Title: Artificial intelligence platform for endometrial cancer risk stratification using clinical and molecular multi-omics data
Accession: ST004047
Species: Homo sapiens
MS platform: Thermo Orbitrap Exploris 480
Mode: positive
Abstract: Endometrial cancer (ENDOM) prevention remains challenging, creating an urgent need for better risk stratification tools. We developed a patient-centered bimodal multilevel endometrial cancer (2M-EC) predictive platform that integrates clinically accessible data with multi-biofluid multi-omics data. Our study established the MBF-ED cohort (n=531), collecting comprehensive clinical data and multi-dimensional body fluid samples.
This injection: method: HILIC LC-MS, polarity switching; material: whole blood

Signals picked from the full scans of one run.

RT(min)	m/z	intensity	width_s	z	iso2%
6.10	1116.717	8.3e5	3	-	-
6.10	752.228	8.2e5	6	-	-
6.10	770.197	8.0e5	6	-	-
6.10	935.668	7.7e5	5	-	-
6.10	702.240	7.4e5	7	-	-
6.10	830.238	7.4e5	7	-	-
6.10	966.686	7.3e5	6	-	-
6.10	701.241	7.2e5	5	-	-
6.10	688.727	6.5e5	11	-	-
6.10	897.195	6.4e5	6	-	-
6.10	864.214	6.3e5	14	-	-
6.10	1022.732	6.0e5	10	-	-
6.10	816.226	5.8e5	3	2	-
6.11	112.896	4.8e6	3	-	-
6.11	597.810	3.3e6	8	-	-
6.11	265.942	2.8e6	8	-	-
6.11	308.850	1.8e6	3	-	-
6.11	602.781	1.3e6	3	-	-
6.11	207.978	1.3e6	8	-	-
6.11	310.848	1.2e6	5	-	-
6.11	114.893	1.2e6	5	-	-
6.11	461.896	1.1e6	7	-	-
6.11	615.840	9.5e5	7	-	-
6.11	517.862	8.7e5	5	-	-
6.11	176.888	8.7e5	24	-	-
6.11	884.183	7.9e5	9	-	-
6.11	604.778	7.6e5	10	-	-
6.11	504.804	7.0e5	3	-	-
6.11	486.860	6.6e5	4	-	-
6.11	490.834	6.3e5	20	-	-
6.11	731.261	6.2e5	7	-	-
6.11	414.897	5.4e5	22	-	-
6.12	586.901	1.5e6	7	-	-
6.12	403.854	1.0e6	6	-	-
6.12	751.229	8.1e5	7	-	-
6.12	136.934	8.1e5	7	-	-
6.12	865.213	7.2e5	7	-	-
6.12	927.717	6.9e5	4	2	-
6.12	365.917	5.9e5	4	-	-
6.13	401.856	2.5e6	7	-	-
6.13	684.878	2.2e6	6	-	-
6.13	319.910	2.2e6	8	-	-
6.13	292.971	1.6e6	7	-	-
6.13	653.777	1.5e6	8	-	-
6.13	358.873	9.7e5	5	-	-
6.13	555.799	9.2e5	8	-	-
6.13	457.822	8.5e5	9	-	-
6.13	132.066	8.2e5	10	-	-
6.13	539.768	7.8e5	8	-	-
6.13	441.791	7.6e5	6	-	-
6.13	488.924	6.7e5	5	-	-
6.13	557.798	6.2e5	6	-	-
6.13	400.932	6.2e5	8	-	-
6.13	913.201	6.0e5	9	-	-
6.14	290.907	2.9e6	5	-	-
6.14	260.897	2.7e6	4	-	-
6.14	164.935	2.6e6	5	-	-
6.14	390.947	1.9e6	7	-	-
6.14	388.884	1.5e6	5	-	-
6.14	686.877	1.4e6	7	-	-
6.14	204.978	1.2e6	7	-	-
6.14	639.743	1.1e6	7	-	-
6.14	202.891	9.6e5	5	-	-
6.14	222.988	9.0e5	5	-	-
6.14	298.852	8.7e5	3	-	-
6.14	322.981	8.5e5	3	-	-
6.14	252.951	8.0e5	4	-	-
6.14	699.784	7.9e5	5	-	-
6.14	754.829	7.0e5	4	-	-
6.14	836.191	6.1e5	17	-	-
6.14	272.897	5.9e5	3	-	-
6.15	90.055	2.6e6	11	-	-
6.15	129.066	2.5e6	7	-	-
6.15	222.941	1.8e6	5	-	-
6.15	334.992	1.0e6	3	-	-
6.15	359.845	8.3e5	8	-	-
6.15	292.905	6.6e5	4	-	-
6.15	616.912	6.4e5	5	-	-
6.15	962.193	5.6e5	5	-	-
6.16	167.022	2.0e6	7	-	-
6.16	245.945	1.6e6	7	-	-
6.16	699.872	8.3e5	5	-	-
6.16	331.910	7.1e5	9	-	-
6.16	878.725	5.5e5	4	-	-
6.16	365.003	5.2e5	4	-	-
6.17	96.928	6.0e6	19	-	-
6.17	293.955	3.5e6	8	-	-
6.17	687.861	2.0e6	6	-	-
6.17	725.800	1.8e6	9	-	-
6.17	176.885	1.5e6	3	-	-
6.17	823.778	1.3e6	12	-	-
6.17	102.055	1.2e6	7	-	-
6.17	589.884	1.1e6	7	-	-
6.17	393.929	1.0e6	7	-	-
6.17	714.889	9.3e5	5	-	-
6.17	825.777	8.8e5	13	-	-
6.17	295.952	8.4e5	7	-	-
6.17	265.036	8.2e5	7	-	-
6.17	1056.592	5.5e5	11	-	-
6.18	391.931	2.9e6	8	-	-
